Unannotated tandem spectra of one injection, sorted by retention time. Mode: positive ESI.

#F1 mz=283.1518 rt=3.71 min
103.055 <91>
107.086 <94>
123.113 <111>
126.015 <84>
129.072 <77>
133.093 <72>
135.004 <101>
145.101 <94>
153.019 <148>
158.081 <81>
160.093 <111>
169.103 <122>
175.113 <152>
183.033 <99>
192.082 <83>
193.123 <99>
202.105 <104>
202.980 <90>
205.080 <87>
206.123 <76>
211.085 <119>
215.131 <79>
221.062 <133>
224.130 <73>
225.041 <126>
225.153 <86>
226.094 <82>
233.113 <117>
235.025 <112>
236.138 <75>
249.153 <84>
265.141 <73>
265.246 <87>
276.140 <110>
281.170 <97>
283.148 <1000>

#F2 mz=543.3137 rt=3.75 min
123.044 <50>
123.114 <46>
137.060 <58>
153.019 <68>
177.054 <172>
189.059 <61>
189.091 <56>
283.152 <1000>
284.153 <152>
327.115 <43>
365.266 <145>
541.299 <56>
543.317 <47>

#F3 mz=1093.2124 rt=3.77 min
153.019 <1000>
154.017 <71>
207.063 <43>
237.037 <250>
261.035 <45>
281.187 <50>
287.053 <108>
288.055 <65>
297.058 <170>
305.027 <255>
339.066 <75>
389.052 <176>
421.341 <42>
491.072 <68>
509.095 <57>
661.100 <93>

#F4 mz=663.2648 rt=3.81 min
137.059 <136>
153.015 <138>
162.059 <129>
177.058 <249>
177.089 <115>
181.048 <594>
181.120 <84>
192.076 <127>
207.061 <142>
233.079 <205>
265.084 <109>
269.107 <87>
273.086 <92>
287.167 <99>
311.130 <265>
312.136 <174>
335.098 <115>
343.152 <152>
344.167 <119>
415.131 <158>
442.171 <191>
454.139 <90>
460.190 <154>
472.153 <350>
473.158 <325>
474.160 <310>
477.176 <133>
490.169 <157>
492.193 <106>
504.171 <106>
505.183 <977>
506.193 <442>
523.192 <106>
613.231 <130>
622.028 <1000>
645.246 <117>

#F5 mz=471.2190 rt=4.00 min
97.032 <90>
103.059 <75>
105.067 <108>
107.086 <67>
117.070 <60>
127.076 <64>
137.096 <88>
147.040 <79>
147.116 <145>
153.020 <61>
155.104 <73>
161.131 <60>
169.074 <66>
173.066 <73>
178.049 <60>
185.101 <65>
187.147 <66>
189.129 <86>
201.130 <59>
211.137 <103>
216.124 <63>
219.097 <80>
223.006 <71>
225.078 <62>
227.145 <64>
249.177 <97>
259.115 <60>
272.201 <61>
277.160 <66>
293.134 <70>
318.138 <60>
392.203 <63>
394.248 <71>
419.225 <82>
422.993 <70>
471.216 <1000>

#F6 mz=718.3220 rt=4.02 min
120.080 <176>
137.061 <186>
138.064 <150>
146.059 <183>
153.017 <164>
163.080 <126>
175.077 <160>
177.052 <448>
187.072 <195>
189.093 <347>
191.107 <155>
201.092 <231>
205.083 <222>
217.130 <329>
219.099 <1000>
227.130 <133>
243.103 <139>
293.084 <156>
293.132 <121>
309.117 <124>
335.127 <136>
339.112 <155>
346.201 <188>
357.148 <138>
390.176 <327>
391.155 <152>
413.127 <204>
502.199 <186>
527.214 <288>
539.216 <129>
571.256 <136>
572.258 <130>
575.225 <375>
715.342 <214>
716.360 <207>
718.325 <469>

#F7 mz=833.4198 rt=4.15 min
125.095 <52>
127.044 <82>
153.091 <42>
163.114 <46>
177.094 <41>
189.122 <87>
193.125 <77>
205.085 <50>
215.109 <52>
215.143 <56>
217.145 <42>
219.142 <46>
233.151 <102>
267.161 <146>
337.270 <58>
349.214 <52>
367.228 <219>
368.231 <54>
385.236 <280>
386.237 <100>
403.254 <119>
404.249 <61>
423.252 <49>
441.268 <89>
459.273 <597>
460.277 <237>
477.284 <1000>
478.290 <234>
479.304 <69>
483.185 <56>
491.301 <46>
498.189 <40>
509.314 <105>
573.485 <201>
591.339 <44>

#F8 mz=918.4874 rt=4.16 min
153.015 <226>
159.117 <54>
174.795 <60>
183.140 <59>
247.042 <56>
267.159 <324>
287.048 <70>
299.090 <57>
301.080 <64>
303.189 <50>
305.028 <65>
315.069 <62>
317.114 <52>
333.068 <50>
377.139 <52>
385.238 <83>
387.193 <64>
422.175 <55>
441.270 <115>
444.216 <51>
459.274 <818>
460.281 <385>
472.211 <55>
477.283 <1000>
478.285 <303>
479.292 <57>
491.286 <53>
509.318 <74>
526.148 <76>
542.345 <52>
542.666 <56>
581.372 <51>
585.312 <60>
653.208 <57>
807.406 <60>
916.402 <66>

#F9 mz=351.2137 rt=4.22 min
95.087 <54>
107.090 <116>
136.058 <48>
149.101 <57>
153.018 <51>
157.064 <62>
161.132 <61>
165.091 <50>
166.087 <94>
168.093 <49>
176.155 <59>
183.118 <56>
192.098 <54>
202.976 <54>
214.135 <49>
215.024 <54>
218.119 <84>
231.060 <52>
239.105 <74>
243.093 <49>
252.108 <65>
253.132 <71>
257.134 <58>
259.133 <77>
270.114 <72>
271.139 <54>
301.092 <79>
307.150 <52>
312.170 <50>
331.186 <60>
334.228 <78>
338.959 <72>
345.066 <55>
349.167 <84>
349.200 <97>
351.214 <1000>

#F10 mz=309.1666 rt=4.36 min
111.084 <103>
120.079 <80>
123.112 <66>
126.949 <71>
130.077 <76>
131.088 <74>
145.084 <73>
149.097 <96>
149.126 <70>
150.138 <61>
151.075 <88>
170.074 <99>
171.040 <62>
173.130 <96>
177.021 <67>
181.122 <82>
185.111 <77>
192.981 <103>
196.983 <87>
197.044 <70>
197.094 <70>
199.109 <75>
202.116 <63>
206.154 <60>
207.111 <64>
210.044 <82>
211.045 <81>
231.204 <76>
235.086 <67>
241.111 <85>
253.106 <69>
271.091 <72>
275.123 <107>
284.176 <89>
307.117 <69>
309.167 <1000>

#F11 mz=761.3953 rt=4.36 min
149.129 <6>
153.015 <11>
165.057 <7>
177.050 <6>
189.114 <7>
191.181 <6>
207.064 <7>
211.135 <6>
213.166 <6>
231.101 <7>
267.160 <16>
280.120 <8>
283.151 <7>
284.152 <9>
285.099 <6>
355.122 <6>
409.159 <6>
428.215 <7>
459.286 <6>
460.287 <6>
477.287 <7>
478.303 <9>
479.294 <11>
501.231 <139>
502.232 <23>
503.237 <6>
545.282 <6>
602.346 <6>
759.375 <11>
761.393 <1000>

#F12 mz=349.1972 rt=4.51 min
96.086 <64>
107.048 <167>
107.102 <87>
117.072 <59>
128.101 <78>
137.059 <96>
150.097 <97>
150.135 <107>
152.052 <63>
156.098 <68>
159.078 <131>
161.095 <59>
163.119 <74>
178.083 <68>
180.106 <160>
194.156 <63>
195.117 <73>
202.110 <94>
207.063 <141>
208.070 <61>
215.075 <57>
215.180 <60>
219.100 <63>
238.181 <64>
242.085 <66>
245.118 <73>
272.065 <60>
281.190 <72>
283.109 <65>
288.195 <86>
292.087 <58>
330.209 <71>
331.952 <58>
340.112 <66>
347.217 <57>
349.200 <1000>

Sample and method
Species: Acer (maple)
Instrument: maXis
Extract: DCM:MeOH 2:1
Material: maple leaves
Method: maXis Q-TOF, C18, positive ESI
Study: 3DAtta texana fungus garden
Tags: Atta texana, Fungus-growing Atta texana
MassIVE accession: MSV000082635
